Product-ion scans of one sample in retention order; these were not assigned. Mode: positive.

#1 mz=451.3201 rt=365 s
[451.3171]=999; [294.2061]=203; [112.0387]=122; [269.1475]=95; [158.1160]=74; [114.0555]=55; [295.2101]=45; [183.1730]=26; [199.1317]=24; [125.0697]=21; [141.0907]=19; [296.2031]=19; [224.1327]=17; [132.0635]=17; [248.2116]=16; [251.1395]=15; [409.4883]=15; [192.1341]=14; [181.1564]=14; [184.1784]=13; [332.2297]=13; [357.8621]=13; [147.1019]=12; [191.0414]=12; [304.8882]=12; [449.3607]=12; [161.1194]=12; [191.1236]=12; [243.9172]=12; [129.0928]=11; [223.1301]=11; [165.1004]=11; [95.0712]=11; [273.1042]=11; [368.8686]=11; [113.0416]=10

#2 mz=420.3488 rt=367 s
[420.3452]=999; [104.0714]=190; [282.2755]=119; [397.8741]=119; [321.1462]=118; [283.2848]=109; [135.1192]=94; [342.1410]=79; [148.0013]=78; [109.1005]=75; [81.0307]=74; [188.0274]=74; [369.1847]=72; [384.1406]=71; [227.0744]=69; [345.1848]=69; [401.1608]=69; [397.6896]=68; [196.0817]=67; [181.0804]=65; [365.9762]=61; [390.3230]=61; [342.6960]=60; [400.0409]=59; [145.1281]=58; [214.0774]=58; [308.2191]=58; [104.0407]=57; [133.1203]=57; [267.1872]=57; [285.1106]=57; [200.1286]=56; [342.1955]=52; [383.1610]=51; [292.1372]=48; [133.0852]=45

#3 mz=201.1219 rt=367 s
[131.9934]=999; [186.0303]=992; [168.0209]=858; [113.9860]=771; [191.0334]=758; [174.9673]=731; [150.0090]=496; [95.0821]=416; [89.9412]=241; [169.1883]=215; [183.0120]=181

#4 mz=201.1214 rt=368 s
[131.9947]=999; [97.1050]=696; [150.0087]=680; [168.0189]=515; [192.1162]=500; [94.0708]=478; [95.0843]=452; [96.9677]=446; [132.9965]=446; [174.0198]=409; [170.0397]=399; [183.9871]=313; [181.0315]=228; [181.8864]=112

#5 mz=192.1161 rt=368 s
[168.0191]=999; [113.9896]=462; [186.0299]=357; [97.1024]=349; [174.9643]=349; [74.9842]=329; [175.9695]=251; [164.1245]=133

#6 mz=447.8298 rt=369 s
[286.2373]=999; [342.1984]=509; [316.2126]=358; [360.2044]=349; [298.2051]=324; [76.0383]=320; [95.0854]=305; [287.2359]=293; [288.2447]=243; [445.2837]=240; [303.8789]=208; [343.1974]=208; [281.1886]=193; [399.0204]=186; [269.2343]=184; [282.1686]=174; [446.3230]=163; [315.1502]=155; [353.3277]=155; [403.7698]=154; [246.1411]=148; [405.1499]=148; [87.0464]=145; [140.0705]=139; [324.1796]=134; [175.1335]=121; [377.1811]=119; [265.1033]=113; [302.1941]=113; [344.1927]=113; [255.0245]=112; [430.9857]=110; [133.0857]=109; [171.1112]=109; [231.1340]=106; [253.1925]=104

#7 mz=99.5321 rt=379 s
[88.0234]=999; [97.0285]=529; [79.0150]=127

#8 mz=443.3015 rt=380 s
[443.3018]=999; [220.9738]=122; [308.2968]=70; [310.3140]=65; [437.1781]=65; [414.1960]=62; [333.1055]=59; [202.9630]=59; [97.0989]=57; [223.1419]=48; [369.8740]=47; [419.1857]=45; [440.7074]=44; [117.0826]=43; [123.0077]=40; [415.1613]=38; [422.8714]=38; [262.9185]=37; [101.0730]=37; [191.1310]=35; [293.0576]=35; [384.2045]=34; [401.1680]=30; [387.2549]=29; [235.1302]=29; [365.1518]=29; [325.3237]=28; [321.1203]=27; [425.8393]=27; [383.1466]=27; [409.1716]=27; [312.3236]=26; [175.0141]=25; [413.8313]=25; [283.1705]=25; [249.1492]=24

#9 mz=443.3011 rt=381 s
[308.2936]=999; [443.3019]=609; [117.0922]=424; [253.0723]=390; [309.2981]=285; [195.1744]=245; [366.8673]=230; [253.9128]=223; [333.0994]=221; [419.1783]=219; [268.8982]=216; [90.0629]=212; [131.1110]=210; [208.0530]=205; [363.2315]=181; [396.8436]=181; [425.8517]=172; [406.1734]=170; [259.1403]=152; [251.0865]=149; [291.2145]=147; [183.0805]=145; [195.1199]=145; [409.3535]=145; [441.2922]=145; [311.3153]=138; [421.1812]=132; [387.8936]=127; [321.1359]=107; [306.0176]=105; [405.3216]=103; [401.1533]=98; [365.1407]=91; [424.1752]=89

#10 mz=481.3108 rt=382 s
[337.1715]=999; [133.0877]=905; [329.6913]=600; [112.0765]=370; [207.0605]=370; [388.3346]=358; [339.1620]=355; [433.1980]=348; [107.0721]=342; [439.5000]=336; [221.9237]=330; [478.2826]=327; [479.2558]=311; [406.8596]=305; [447.2188]=299; [117.0903]=292; [415.2473]=283; [157.0845]=274; [309.2964]=268; [309.1771]=261; [342.1325]=261; [466.1429]=258; [447.8093]=252; [286.1153]=246; [416.2875]=236; [337.6757]=227; [366.2207]=227; [435.0963]=227; [479.2966]=227; [222.1408]=224; [343.1203]=224; [340.2083]=218; [478.7919]=218; [463.7127]=215; [478.9683]=215; [423.3422]=205

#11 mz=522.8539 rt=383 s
[117.0908]=999; [382.2001]=749; [499.4905]=688; [507.4813]=648; [245.1537]=570; [161.1203]=557; [520.7800]=548; [318.9603]=504; [381.1968]=500; [283.1513]=495; [278.2086]=491; [205.1418]=486; [274.8874]=460; [517.1093]=460; [192.1283]=456; [85.0629]=447; [149.1146]=438; [381.7134]=438; [273.7016]=434; [520.4224]=434; [124.0825]=421; [371.7347]=421; [131.0715]=416; [368.9695]=399; [284.2665]=394; [103.0760]=386; [433.4948]=381; [213.1103]=368; [323.8161]=368; [490.9572]=368; [87.0442]=364; [520.3401]=364; [435.3081]=355; [511.0380]=355; [101.0633]=346; [480.4907]=346

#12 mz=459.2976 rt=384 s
[459.3013]=999; [316.1545]=222; [457.3398]=219; [305.2342]=202; [191.1533]=181; [448.1292]=179; [89.0597]=177; [394.8814]=174; [369.2552]=167; [149.0899]=165; [241.1352]=157; [439.2107]=157; [210.1210]=155; [287.1297]=153; [334.9103]=152; [457.3981]=150; [373.8258]=146; [438.8545]=146; [245.1443]=143; [314.8775]=143; [108.0883]=141; [197.0042]=141; [125.0968]=140; [177.1169]=138; [201.1572]=138; [193.1487]=134; [307.1694]=134; [435.2188]=134; [402.1789]=133; [422.9709]=133; [261.1102]=129; [399.1292]=127; [323.1535]=122; [443.1122]=121; [450.3226]=121; [112.9829]=119

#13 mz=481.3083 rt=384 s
[481.3033]=999; [329.1926]=453; [479.2975]=419; [329.7114]=360; [219.1028]=328; [352.7921]=325; [388.8473]=311; [465.3169]=300; [337.6625]=291; [265.2541]=280; [423.2607]=280; [441.3733]=272; [312.8978]=266; [169.0834]=263; [478.3864]=252; [297.3193]=246; [227.1358]=232; [330.1897]=229; [444.2227]=229; [327.2109]=221; [331.1758]=218; [420.3757]=209; [283.1058]=207; [109.0987]=201; [419.1916]=201; [156.0291]=195; [444.0059]=187; [137.0555]=181; [462.3458]=181; [177.1128]=173; [377.8137]=161; [295.2273]=156; [379.1777]=144; [169.0215]=141; [479.3946]=136; [403.2967]=130

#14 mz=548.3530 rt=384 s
[548.3499]=999; [175.1329]=207; [131.1072]=188; [109.0776]=177; [544.6849]=167; [288.9295]=164; [493.3130]=150; [545.3680]=147; [177.1153]=143; [419.3558]=142; [274.2172]=134; [422.2771]=134; [132.1118]=132; [545.2780]=128; [335.1830]=125; [498.4004]=124; [325.2481]=123; [546.3481]=123; [303.2327]=120; [158.0983]=117; [121.0991]=115; [336.1929]=115; [357.2308]=114; [149.1008]=113; [527.0092]=112; [133.0951]=110; [408.1754]=109; [527.4750]=104; [159.1005]=99; [309.2841]=99; [529.3467]=98

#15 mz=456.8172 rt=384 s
[440.3163]=999; [371.1089]=973; [166.0858]=965; [283.2313]=956; [315.6563]=888; [310.3198]=862; [396.0361]=854; [189.0426]=837; [85.1012]=802; [360.8737]=794; [283.9232]=777; [358.2376]=751; [284.1587]=743; [95.0871]=734; [133.0843]=734; [251.1398]=726; [302.8649]=700; [375.2057]=692; [415.8066]=692; [441.1741]=683; [306.1584]=649; [174.0744]=640; [183.1187]=640; [315.1551]=589; [233.0690]=563; [416.1985]=555; [245.0306]=504; [247.2436]=504; [410.1717]=504; [252.0915]=444; [248.9417]=418; [453.1991]=418

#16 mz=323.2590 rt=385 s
[323.2554]=999; [277.0914]=136; [223.1662]=68; [153.1277]=58; [283.2590]=55; [191.1772]=53; [301.1732]=50; [209.1918]=47; [321.2315]=47; [185.1501]=46; [307.1624]=43; [303.1818]=38; [263.2336]=29; [310.1389]=23

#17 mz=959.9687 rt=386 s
[959.9681]=999; [269.2437]=508; [910.0766]=309; [133.0896]=286; [917.4216]=266; [927.4636]=255; [549.1140]=250; [943.0626]=238; [331.2544]=235; [773.4127]=235; [635.3981]=233; [521.2635]=228; [819.5624]=220; [937.8510]=220; [555.3045]=212; [956.3585]=212; [281.2440]=210; [890.6911]=210; [431.1426]=207; [694.0676]=202; [828.6601]=202; [611.4550]=197; [307.2607]=192; [817.4557]=192; [760.1330]=182; [426.2376]=180; [784.2126]=180; [929.5364]=177; [111.0334]=175; [553.2463]=175; [691.7560]=172; [710.7314]=167; [885.5390]=167; [454.0525]=164; [839.3126]=164; [337.2400]=149

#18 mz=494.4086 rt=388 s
[195.1242]=999; [133.0859]=219; [195.1801]=119; [477.3739]=116; [283.2710]=114; [196.1281]=99; [478.3866]=98; [494.4119]=88; [359.2043]=87; [117.0904]=85; [189.0409]=79; [252.0039]=75; [285.2022]=67; [491.3035]=66; [89.0760]=65; [492.2304]=64; [324.8692]=61; [201.1608]=58; [271.2668]=58; [477.2538]=56; [89.0587]=55; [177.1074]=55; [197.1309]=55; [274.1869]=54; [435.2313]=54; [323.0115]=53; [479.3848]=53; [463.2577]=53; [173.1188]=52; [244.9725]=51; [321.9063]=51; [476.3250]=51; [352.2406]=50; [429.8438]=50; [450.8180]=50; [163.0126]=44

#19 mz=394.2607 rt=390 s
[394.2612]=999; [85.0995]=375; [377.3376]=299; [348.3749]=296; [293.1757]=270; [326.2395]=231; [392.7412]=205; [272.8841]=199

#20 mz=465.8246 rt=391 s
[457.3096]=999; [177.1104]=803; [166.0928]=788; [377.2162]=603; [373.7126]=518; [333.1969]=500; [457.8287]=440; [320.1855]=429; [464.2612]=411; [370.2234]=389; [199.1566]=377; [442.9927]=374; [232.1755]=370; [389.3291]=366; [303.1937]=359; [337.1777]=359; [217.1079]=348; [275.2684]=340; [189.0442]=318; [233.0684]=318; [459.2840]=318; [296.8338]=307; [360.9365]=303; [443.2817]=303; [251.0912]=296; [277.0956]=292; [134.0897]=285

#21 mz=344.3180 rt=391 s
[268.2636]=999; [344.3209]=506; [269.2643]=285; [226.2151]=152; [331.2442]=108; [284.3031]=88; [106.0501]=72; [327.2205]=69; [240.2445]=68; [268.0927]=67; [304.9670]=67; [182.1419]=66; [300.9360]=66; [273.8774]=63; [326.2980]=59; [285.1827]=56; [326.1298]=56; [219.2075]=55; [286.1840]=52; [279.0418]=51; [308.1826]=44; [309.2179]=43; [281.2201]=33; [273.2256]=30; [283.2564]=26

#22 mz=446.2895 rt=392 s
[446.2869]=999; [133.0815]=253; [444.3322]=232; [444.2773]=214; [299.9128]=208; [177.1133]=204; [437.2286]=196; [151.0680]=175; [351.2038]=157; [443.2946]=142; [443.7807]=138; [89.0588]=135; [283.2742]=125; [173.0331]=124; [308.3127]=124; [254.2572]=121; [408.0531]=121; [309.2951]=120; [320.8241]=120; [301.1679]=118; [178.1128]=117; [442.3201]=114; [409.1726]=111; [275.1409]=108; [325.9322]=108; [401.0482]=106; [267.1684]=104; [309.0203]=104; [222.1428]=96; [411.3163]=95; [191.1766]=93; [184.0937]=90; [189.1229]=86; [435.2940]=83; [283.1715]=82; [196.9112]=81

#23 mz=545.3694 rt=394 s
[545.3647]=999; [133.0854]=76; [196.0877]=47; [538.1383]=42; [177.1168]=38; [498.9989]=35; [89.0595]=33; [350.1906]=32; [390.8547]=32; [529.4427]=32; [481.2437]=31; [341.2821]=31; [287.1185]=31; [542.4425]=31; [284.2674]=30; [428.8312]=30; [205.1479]=30; [251.0804]=30; [103.0755]=28; [542.3151]=28; [543.4301]=28; [283.1781]=27; [417.8844]=27; [463.2823]=27; [334.2679]=27; [165.0547]=27; [472.8446]=27; [511.4898]=26; [525.2880]=26; [189.0455]=25; [429.8360]=25; [433.8517]=25; [399.4288]=24; [344.2196]=24; [543.1611]=23; [233.0679]=22

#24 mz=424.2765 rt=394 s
[382.2667]=999; [298.1656]=916; [329.8832]=882; [299.8990]=633; [215.1257]=624; [264.2345]=574; [248.9597]=549; [267.1667]=541; [314.8504]=424; [384.8333]=424; [264.8712]=416; [351.8669]=416; [393.8474]=408; [369.9086]=391; [323.2316]=316; [413.1347]=316; [396.2174]=308; [415.2590]=283; [322.2334]=275; [183.1721]=241; [413.3351]=125

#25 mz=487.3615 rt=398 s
[487.3630]=999; [335.1775]=32; [331.3891]=28; [484.8032]=27; [235.1372]=27; [308.2988]=24; [450.8301]=24; [283.2685]=23; [247.0538]=22; [424.3154]=22; [399.2706]=21; [327.1870]=21; [442.3526]=21; [297.8980]=19; [441.8276]=19; [205.1458]=19; [443.8186]=18; [240.2324]=17; [251.1767]=17; [312.9088]=17; [221.1180]=17; [313.2699]=17; [467.3399]=16; [277.1573]=16; [485.2407]=15; [171.0774]=15; [249.0704]=15; [133.0871]=14; [460.8347]=13; [445.2661]=12; [468.8232]=12; [429.3103]=9; [174.0713]=7; [451.2074]=7

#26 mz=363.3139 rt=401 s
[195.1183]=999; [320.9081]=755; [135.0802]=635; [89.0625]=589; [349.2094]=563; [239.0890]=536; [332.2320]=503; [333.1829]=437; [304.9081]=430; [361.1725]=404; [213.2208]=318; [167.1116]=304; [286.1144]=278; [342.2346]=232

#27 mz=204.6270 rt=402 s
[160.1226]=999; [193.1157]=893; [131.0004]=694; [100.9882]=687; [167.0173]=603; [121.1044]=565; [188.0290]=465; [150.0110]=343; [93.0691]=92

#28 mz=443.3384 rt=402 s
[443.3356]=999; [310.3112]=140; [441.3125]=81; [425.3199]=63; [313.2941]=62; [385.1935]=54; [157.0919]=53; [426.3045]=53; [422.2033]=47; [388.3215]=46; [419.2129]=45; [397.3405]=44; [135.1143]=42; [401.1807]=41; [441.3700]=41; [390.2745]=40; [201.0998]=39; [419.3758]=39; [423.3541]=38; [398.2528]=37; [188.0971]=35; [308.3004]=35; [369.3478]=33; [350.8666]=31; [357.7689]=22; [115.0827]=18; [426.8836]=16; [386.1727]=11; [429.6576]=7

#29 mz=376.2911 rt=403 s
[339.3971]=999; [91.0539]=726; [354.8894]=672; [338.9015]=557; [359.2299]=545; [337.3134]=478; [163.0207]=430; [196.1384]=363; [315.2180]=351; [352.9948]=260; [366.0412]=224

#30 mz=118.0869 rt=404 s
[118.0873]=999; [100.0241]=116; [99.9833]=105

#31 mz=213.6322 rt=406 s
[169.1586]=999; [193.1197]=989; [165.9914]=526; [159.0186]=473; [149.0149]=458; [185.0431]=453; [163.1452]=419; [131.0001]=409; [167.0141]=404; [139.1114]=336; [150.0045]=322

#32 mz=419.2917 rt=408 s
[419.2888]=999; [307.1019]=131; [331.3752]=112; [284.2719]=103; [350.8678]=100; [175.0351]=91; [235.0753]=91; [332.1859]=78; [311.1442]=76; [283.9434]=74; [104.0707]=72; [299.2458]=72; [287.2288]=68; [318.2055]=68; [344.2405]=68; [358.2373]=66; [417.2113]=66; [123.1223]=65; [283.2632]=64; [394.8445]=64; [211.0410]=60; [318.1386]=54; [402.3338]=54; [403.3240]=54; [417.3019]=53; [399.2038]=46; [415.2555]=45; [395.8143]=44; [387.2940]=26; [384.3666]=20; [415.0514]=19; [416.3404]=19; [404.2058]=17; [415.0834]=12; [383.2346]=11

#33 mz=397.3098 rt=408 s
[395.3379]=999; [339.2683]=656; [397.3134]=529; [283.2789]=280; [141.0675]=277; [349.3307]=252; [340.2863]=240; [159.0793]=225; [199.1483]=219; [142.1297]=205; [307.1071]=190; [309.1574]=187; [340.2656]=170; [282.2758]=168; [311.0867]=150; [114.9209]=148; [332.2235]=148; [351.3385]=128; [394.3264]=128; [297.1795]=127; [363.3040]=125; [113.1313]=123; [382.1931]=122; [219.0556]=120; [350.3351]=118; [360.2235]=118; [326.2370]=115; [287.1978]=112; [392.8281]=112; [142.0488]=110; [268.2427]=110; [233.2569]=93; [109.0642]=88; [381.1377]=85; [377.3264]=77

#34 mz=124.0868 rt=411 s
[124.0879]=999; [124.1279]=138

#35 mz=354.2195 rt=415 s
[354.2173]=999; [245.2261]=247; [283.2619]=137; [303.1836]=124; [167.0735]=121; [264.0890]=110; [338.2729]=104; [263.2440]=96; [97.0497]=84; [165.1632]=77; [349.3189]=76; [210.1818]=73; [331.9220]=71; [218.0969]=64; [154.0551]=60; [219.0603]=59; [175.0231]=56; [307.1775]=56; [331.2992]=49; [263.0835]=44; [293.0893]=39; [235.1024]=21

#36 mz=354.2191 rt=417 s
[354.2237]=999; [301.6858]=301; [331.2997]=262; [283.2638]=253; [173.0167]=237; [159.0487]=230; [271.1945]=223; [235.1070]=214; [171.0413]=191; [301.1799]=188; [178.0973]=170; [343.2486]=165; [219.0579]=158; [297.3109]=149; [331.2137]=138; [251.1525]=133; [311.2932]=115; [333.1738]=92; [319.1019]=85; [230.0200]=41

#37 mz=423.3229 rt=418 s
[423.3273]=999; [159.0778]=569; [142.0514]=525; [308.2947]=193; [303.1877]=179; [141.0685]=168; [82.0738]=140; [195.0629]=129; [265.2542]=122; [309.2922]=109; [322.2654]=108; [229.1539]=106; [420.7662]=103; [322.3031]=102; [172.1053]=101; [403.3253]=96; [164.1564]=93; [383.2530]=93; [163.1493]=91; [187.1171]=88; [283.2353]=86; [325.2007]=86; [376.9008]=85; [377.2867]=84; [110.0997]=82; [325.2489]=72; [289.2071]=71; [354.2448]=69; [160.0830]=66; [421.2942]=66; [283.1652]=60; [351.1234]=58; [283.2679]=50; [327.2516]=50; [199.1441]=44; [403.2972]=38

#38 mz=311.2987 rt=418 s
[191.0718]=999; [283.2586]=402; [309.2295]=396; [136.0771]=386; [248.2499]=375; [183.1462]=365; [293.0937]=317; [269.1597]=291; [303.1783]=243; [218.0319]=58

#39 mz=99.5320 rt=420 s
[90.5265]=999; [88.0219]=567; [97.0285]=236

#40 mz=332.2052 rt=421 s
[332.2035]=999; [160.0546]=351; [310.9145]=177; [263.0745]=153; [167.0629]=128; [290.8991]=122; [279.1756]=121; [204.0865]=118; [313.2331]=109; [97.0991]=99; [240.2343]=91; [295.1885]=84; [314.8880]=83; [283.2623]=75; [310.1855]=75; [311.1594]=72; [303.1977]=59; [313.2646]=58; [251.1165]=43; [183.1178]=38

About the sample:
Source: Homo sapiens
MS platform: maXis
Extract: ethanol-water 1:1
Method: C18 reverse phase, ESI positive, maXis
Clinical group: healthy
Material: facial skin swab
Project: Shiseido skin samples
